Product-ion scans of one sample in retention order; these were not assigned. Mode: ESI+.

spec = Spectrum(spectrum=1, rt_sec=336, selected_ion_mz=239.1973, mass=[67.0539,72.0797,109.1012,110.0973,180.1747,181.1764], RelativeIntensity=[40,108,71,56,1000,106])

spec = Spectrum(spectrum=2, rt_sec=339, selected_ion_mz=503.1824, mass=[137.0590,138.0639,161.0596,175.0757,177.0539,187.0737,279.1027,311.1282,312.1293,323.1297], RelativeIntensity=[1000,137,211,301,161,138,185,495,167,195])

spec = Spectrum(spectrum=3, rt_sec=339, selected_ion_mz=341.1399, mass=[67.0532,81.0698,83.0494,93.0714,111.0440,121.1021,139.0382,149.0960,157.0487,167.1075], RelativeIntensity=[174,148,173,139,1000,290,700,194,133,336])

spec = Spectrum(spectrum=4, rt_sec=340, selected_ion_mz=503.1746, mass=[137.0590,138.0618,161.0589,175.0740,177.0560,187.0764,279.1024,311.1298,312.1290,323.1257], RelativeIntensity=[1000,129,211,466,182,145,216,445,132,160])

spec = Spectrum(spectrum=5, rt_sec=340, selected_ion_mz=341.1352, mass=[67.0534,83.0485,93.0688,95.0851,111.0440,121.1015,139.0396,149.0960,167.1073,177.0548], RelativeIntensity=[194,157,167,163,1000,260,903,308,402,140])

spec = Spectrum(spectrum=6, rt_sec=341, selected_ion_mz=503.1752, mass=[137.0594,161.0596,175.0746,187.0734,251.1062,279.1017,291.1013,311.1270,312.1310,323.1292], RelativeIntensity=[1000,201,360,124,108,179,117,454,173,216])

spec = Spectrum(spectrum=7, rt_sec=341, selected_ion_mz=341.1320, mass=[67.0543,83.0489,93.0703,95.0843,111.0431,121.1000,125.0626,139.0390,149.0961,167.1078], RelativeIntensity=[129,104,105,148,1000,408,149,868,212,316])

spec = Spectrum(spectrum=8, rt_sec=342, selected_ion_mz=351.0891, mass=[83.0481,95.0482,111.0468,117.0333,139.0385,145.0285,149.0583,177.0541,178.0575,195.0624], RelativeIntensity=[60,32,55,36,190,163,48,1000,80,124])

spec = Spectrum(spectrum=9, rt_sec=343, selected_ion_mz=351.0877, mass=[83.0466,111.0452,139.0379,145.0289,177.0542,178.0580,191.0676,195.0632], RelativeIntensity=[56,84,259,136,1000,101,54,110])

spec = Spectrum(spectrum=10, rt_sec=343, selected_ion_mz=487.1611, mass=[145.0253,177.0542,178.0567,179.0704,321.0991,339.1060], RelativeIntensity=[53,1000,127,38,63,119])

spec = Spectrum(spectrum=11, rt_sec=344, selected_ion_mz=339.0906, mass=[81.0336,111.0443,137.0559,139.0397,145.0264,149.1001,157.0523,167.1053,177.0546,178.0561], RelativeIntensity=[57,294,71,143,294,59,63,93,1000,76])

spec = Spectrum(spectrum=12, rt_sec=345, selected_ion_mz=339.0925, mass=[81.0320,83.0559,111.0413,121.0992,139.0388,145.0309,149.1006,167.1045,177.0554,178.0533], RelativeIntensity=[152,63,169,73,229,318,81,76,1000,141])

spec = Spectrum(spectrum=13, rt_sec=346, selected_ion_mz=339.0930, mass=[81.0358,85.0285,111.0420,117.0355,121.1011,139.0380,145.0308,167.1047,177.0538,178.0578], RelativeIntensity=[58,53,88,50,60,120,222,60,1000,41])

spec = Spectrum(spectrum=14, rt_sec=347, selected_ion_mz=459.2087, mass=[137.0542,145.0289,149.0951,167.1085,177.0542,178.0518,293.1326,311.1526,321.0903,339.1066], RelativeIntensity=[71,67,546,114,1000,76,71,107,60,103])

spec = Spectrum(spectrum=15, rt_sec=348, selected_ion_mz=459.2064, mass=[105.0322,121.0987,149.0949,150.0979,167.1048,177.0548,178.0593,293.1293,311.1513,339.1021], RelativeIntensity=[120,90,747,181,145,1000,127,115,228,130])

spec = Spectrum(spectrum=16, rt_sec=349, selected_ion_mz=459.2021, mass=[127.0390,147.0430,149.0965,150.1034,167.1052,177.0545,178.0550,293.1415,311.1554,321.0956], RelativeIntensity=[80,75,569,88,134,1000,82,101,146,49])

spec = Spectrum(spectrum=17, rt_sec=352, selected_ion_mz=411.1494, mass=[77.0376,79.0552,83.0486,93.0700,103.0532,104.0591,121.0646,122.0664,131.0483,149.0599], RelativeIntensity=[81,92,195,273,669,72,1000,109,234,537])

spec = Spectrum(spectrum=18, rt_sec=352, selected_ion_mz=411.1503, mass=[83.0487,91.0548,93.0700,101.0603,103.0540,121.0651,122.0699,131.0489,149.0599,249.1113], RelativeIntensity=[172,66,290,76,552,1000,63,262,434,52])

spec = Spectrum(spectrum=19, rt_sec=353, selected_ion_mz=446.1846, mass=[83.0507,93.0685,103.0555,121.0637,131.0493,149.0616,150.0599,231.1031,249.1073,287.0529], RelativeIntensity=[169,103,510,857,1000,747,157,432,135,118])

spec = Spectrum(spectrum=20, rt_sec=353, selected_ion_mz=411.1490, mass=[83.0487,91.0545,93.0698,103.0540,104.0563,121.0649,122.0676,131.0484,149.0600,150.0638], RelativeIntensity=[170,67,236,467,61,1000,97,228,478,57])

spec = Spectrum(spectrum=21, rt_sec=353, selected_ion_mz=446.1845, mass=[83.0489,93.0693,103.0546,121.0643,131.0482,132.0514,149.0590,150.0638,231.0999,287.0484], RelativeIntensity=[306,181,521,1000,923,174,965,126,481,139])

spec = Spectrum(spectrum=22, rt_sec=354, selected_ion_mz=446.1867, mass=[83.0473,93.0723,103.0534,121.0650,122.0692,131.0491,149.0601,231.0984,232.1066,249.1086], RelativeIntensity=[125,113,455,760,82,610,1000,483,127,101])

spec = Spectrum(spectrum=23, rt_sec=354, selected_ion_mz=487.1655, mass=[177.0551,178.0594,195.0635,321.1023,322.1043,339.1107,340.1097], RelativeIntensity=[1000,112,46,40,40,102,35])

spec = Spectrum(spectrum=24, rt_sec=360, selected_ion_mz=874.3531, mass=[149.0595,231.1030,249.1119,250.1133,411.1657,412.1584,413.1656,446.2058,447.2030,447.2736], RelativeIntensity=[218,171,1000,94,490,95,58,264,51,90])

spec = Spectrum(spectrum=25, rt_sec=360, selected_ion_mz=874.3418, mass=[149.0602,231.1020,249.1131,250.1139,250.2060,393.1729,411.1653,412.1662,446.2045,447.2190], RelativeIntensity=[104,347,1000,143,47,67,544,133,334,110])

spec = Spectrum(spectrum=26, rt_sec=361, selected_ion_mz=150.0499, mass=[65.0366,77.0381,78.0447,81.0331,91.0536,93.0689,95.0455,95.0964,103.0532,105.0456], RelativeIntensity=[68,1000,104,48,592,187,63,49,194,62])

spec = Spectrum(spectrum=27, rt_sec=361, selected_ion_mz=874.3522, mass=[149.0584,231.1002,232.1050,249.1152,250.1171,393.1612,411.1660,412.1714,446.1992,447.2105], RelativeIntensity=[194,298,54,1000,146,65,574,193,429,73])

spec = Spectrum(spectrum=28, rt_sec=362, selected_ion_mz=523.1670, mass=[145.0336,147.0430,149.0604,149.0979,177.0555,178.0597,321.0974,323.1092,339.1075,340.1197], RelativeIntensity=[51,156,70,180,1000,111,76,39,121,39])

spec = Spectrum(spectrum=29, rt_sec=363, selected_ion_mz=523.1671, mass=[121.0660,145.0324,149.0598,149.0971,167.1006,177.0546,178.0577,321.0886,339.1054,339.1719], RelativeIntensity=[31,45,72,103,42,1000,102,79,104,47])

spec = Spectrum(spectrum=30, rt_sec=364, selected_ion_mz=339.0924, mass=[145.0318,177.0546,180.1746,181.1770], RelativeIntensity=[46,205,1000,125])

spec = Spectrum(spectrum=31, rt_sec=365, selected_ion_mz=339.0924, mass=[72.0796,101.0703,109.0293,145.0334,177.0560,180.1739,181.1778], RelativeIntensity=[33,63,32,51,241,1000,139])

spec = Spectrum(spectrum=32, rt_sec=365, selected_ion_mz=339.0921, mass=[72.0771,81.0329,100.0747,101.0693,109.0277,145.0267,177.0534,178.0545,180.1743,181.1767], RelativeIntensity=[32,47,58,63,66,177,383,35,1000,150])

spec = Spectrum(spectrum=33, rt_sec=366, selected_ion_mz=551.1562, mass=[145.0293,177.0542,178.0596,179.0769,303.0441,321.1001,339.1019], RelativeIntensity=[43,1000,180,32,43,61,147])

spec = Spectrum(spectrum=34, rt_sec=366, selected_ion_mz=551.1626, mass=[127.0418,145.0268,177.0553,178.0549,179.0611,195.0714,321.1018,339.1102,340.1057], RelativeIntensity=[36,68,1000,109,32,35,79,112,46])

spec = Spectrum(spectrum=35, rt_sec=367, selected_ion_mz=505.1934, mass=[93.0714,145.0560,149.0621,149.0947,150.0963,167.1071,177.0545,195.0645,293.1385,311.1476], RelativeIntensity=[211,111,102,1000,127,212,869,161,199,288])

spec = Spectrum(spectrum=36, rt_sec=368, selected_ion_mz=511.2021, mass=[95.0867,119.0847,121.0989,123.0447,149.0986,163.0410,165.0571,177.0542,178.0584,339.1116], RelativeIntensity=[60,89,143,91,77,74,109,1000,213,81])

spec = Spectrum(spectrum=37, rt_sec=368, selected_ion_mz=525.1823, mass=[149.0949,151.0751,167.1052,169.0917,177.0544,178.0606,293.1394,311.1478,321.0972,339.1127], RelativeIntensity=[287,73,152,94,1000,136,77,98,70,110])

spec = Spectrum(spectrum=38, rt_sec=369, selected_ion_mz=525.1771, mass=[145.0321,149.0947,169.0869,177.0549,178.0594,293.1414,321.1106,339.1026,339.1492,340.0977], RelativeIntensity=[55,146,123,1000,168,61,55,104,56,62])

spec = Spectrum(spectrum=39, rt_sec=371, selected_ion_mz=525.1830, mass=[145.0331,147.0462,151.0769,169.0856,177.0555,178.0608,195.0710,219.0979,321.0918,339.1072], RelativeIntensity=[44,43,76,102,1000,145,41,38,70,105])

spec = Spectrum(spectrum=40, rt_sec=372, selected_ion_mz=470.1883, mass=[71.0519,105.0689,106.0710,133.0651,134.0660,163.0378,164.0417,177.0549,255.1062,256.1043], RelativeIntensity=[97,82,47,1000,94,256,55,76,298,62])

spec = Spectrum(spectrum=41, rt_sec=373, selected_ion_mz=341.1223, mass=[137.0602,161.0592,175.0726,177.0526,178.0560,187.0782,219.0745,251.1091,279.1008,291.1101], RelativeIntensity=[1000,108,211,247,106,173,101,280,155,105])

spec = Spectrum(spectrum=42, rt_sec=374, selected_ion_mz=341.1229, mass=[137.0589,161.0586,175.0741,177.0547,219.0782,231.0821,251.1066,263.1063,279.0995,291.1015], RelativeIntensity=[1000,151,196,101,106,104,367,104,184,128])

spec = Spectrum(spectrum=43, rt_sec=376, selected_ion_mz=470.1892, mass=[105.0720,133.0647,134.0667,163.0391,191.0663,255.1033,256.1009,256.1548], RelativeIntensity=[143,1000,103,107,36,360,49,31])

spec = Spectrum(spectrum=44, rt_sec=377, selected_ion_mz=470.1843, mass=[105.0744,133.0651,134.0706,151.0750,163.0396,191.0776,255.1034,256.1060], RelativeIntensity=[45,1000,88,37,298,43,393,53])

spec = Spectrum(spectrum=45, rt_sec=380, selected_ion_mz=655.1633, mass=[85.0300,97.0425,129.0571,133.0674,147.0600,151.0799,347.0785,348.0800,349.0701], RelativeIntensity=[68,61,58,52,138,56,1000,153,54])

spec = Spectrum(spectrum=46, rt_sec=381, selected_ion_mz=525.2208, mass=[147.0451,149.0969,150.0980,167.1051,177.0516,179.0679,179.1005,197.0809,293.1430,311.1524], RelativeIntensity=[453,1000,144,254,401,113,106,137,111,248])

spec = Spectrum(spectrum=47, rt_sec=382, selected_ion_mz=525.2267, mass=[127.0391,147.0443,148.0488,149.0983,150.0973,167.1033,177.0565,179.0694,293.1363,311.1490], RelativeIntensity=[156,626,149,1000,255,347,512,161,312,454])

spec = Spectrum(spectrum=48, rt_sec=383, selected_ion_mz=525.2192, mass=[147.0432,148.0503,149.0972,150.1118,167.1080,177.0561,197.0776,293.1379,311.1467,312.1490], RelativeIntensity=[621,179,1000,96,171,238,172,236,385,158])

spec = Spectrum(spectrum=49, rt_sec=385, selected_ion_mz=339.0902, mass=[133.0653,137.0623,161.0594,175.0734,177.0539,187.0761,219.0821,251.1095,279.0997,291.1031], RelativeIntensity=[181,1000,388,462,609,397,205,592,244,183])

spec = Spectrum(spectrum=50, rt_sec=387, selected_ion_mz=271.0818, mass=[77.0379,79.0529,91.0534,93.0709,103.0541,104.0594,105.0345,121.0642,122.0664,149.0621], RelativeIntensity=[440,207,466,769,838,94,356,1000,123,147])

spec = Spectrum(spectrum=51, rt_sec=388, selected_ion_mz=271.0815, mass=[77.0384,79.0543,91.0546,93.0698,94.0714,103.0543,105.0352,121.0646,131.0495,149.0591], RelativeIntensity=[315,138,376,744,57,803,306,1000,68,59])

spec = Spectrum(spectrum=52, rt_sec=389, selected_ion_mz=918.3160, mass=[131.0483,149.0584,253.0838,271.0960,272.1017,415.1423,433.1522,434.1579,468.1835,469.1943], RelativeIntensity=[51,129,274,1000,164,74,462,115,555,133])

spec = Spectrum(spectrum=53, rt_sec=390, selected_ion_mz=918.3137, mass=[149.0589,253.0856,254.0857,271.0966,272.1024,415.1270,433.1483,434.1467,468.1846,469.1884], RelativeIntensity=[140,262,58,1000,135,70,502,129,625,156])

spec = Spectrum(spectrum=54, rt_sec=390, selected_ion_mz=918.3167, mass=[131.0474,149.0601,253.0860,271.0962,272.1026,415.1403,433.1464,434.1557,468.1877,469.1929], RelativeIntensity=[55,123,252,1000,141,105,452,133,569,161])

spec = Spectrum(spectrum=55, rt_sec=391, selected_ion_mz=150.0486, mass=[65.0382,77.0381,78.0427,91.0542,92.0582,93.0695,95.0475,103.0549,105.0438,121.0640], RelativeIntensity=[77,1000,141,785,53,195,88,150,101,47])

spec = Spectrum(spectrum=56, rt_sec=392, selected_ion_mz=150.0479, mass=[65.0381,77.0386,78.0453,79.0562,91.0541,92.0641,93.0704,95.0482,103.0544,105.0456], RelativeIntensity=[93,1000,96,48,673,49,147,126,204,94])

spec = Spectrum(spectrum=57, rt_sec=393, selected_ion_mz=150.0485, mass=[65.0378,77.0380,78.0449,79.0528,81.0303,91.0552,93.0732,95.0494,103.0540,105.0477], RelativeIntensity=[63,1000,110,103,54,626,118,99,180,92])

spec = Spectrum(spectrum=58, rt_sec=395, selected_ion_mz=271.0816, mass=[77.0382,79.0548,91.0544,93.0702,103.0534,104.0579,105.0339,121.0644,122.0682,149.0605], RelativeIntensity=[296,156,452,817,1000,75,382,855,76,66])

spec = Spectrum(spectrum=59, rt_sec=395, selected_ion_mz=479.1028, mass=[85.0286,97.0278,127.0376,145.0479,317.0662,318.0692], RelativeIntensity=[104,37,44,42,1000,228])

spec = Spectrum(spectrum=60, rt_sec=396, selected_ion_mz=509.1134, mass=[85.0292,105.0698,135.0792,145.0366,177.0555,178.0571,339.0974,347.0759,347.1941,348.0777], RelativeIntensity=[85,82,173,65,1000,67,79,956,69,219])

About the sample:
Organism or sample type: Eremophila malacoides
Instrument: micrOTOF-Q II
Study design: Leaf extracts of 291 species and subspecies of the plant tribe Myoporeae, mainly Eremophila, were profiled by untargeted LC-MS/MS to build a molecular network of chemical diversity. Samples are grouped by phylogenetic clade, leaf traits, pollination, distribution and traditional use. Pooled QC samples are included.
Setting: eremean
Phylogenetic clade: h3
Material: leaf extract
Study: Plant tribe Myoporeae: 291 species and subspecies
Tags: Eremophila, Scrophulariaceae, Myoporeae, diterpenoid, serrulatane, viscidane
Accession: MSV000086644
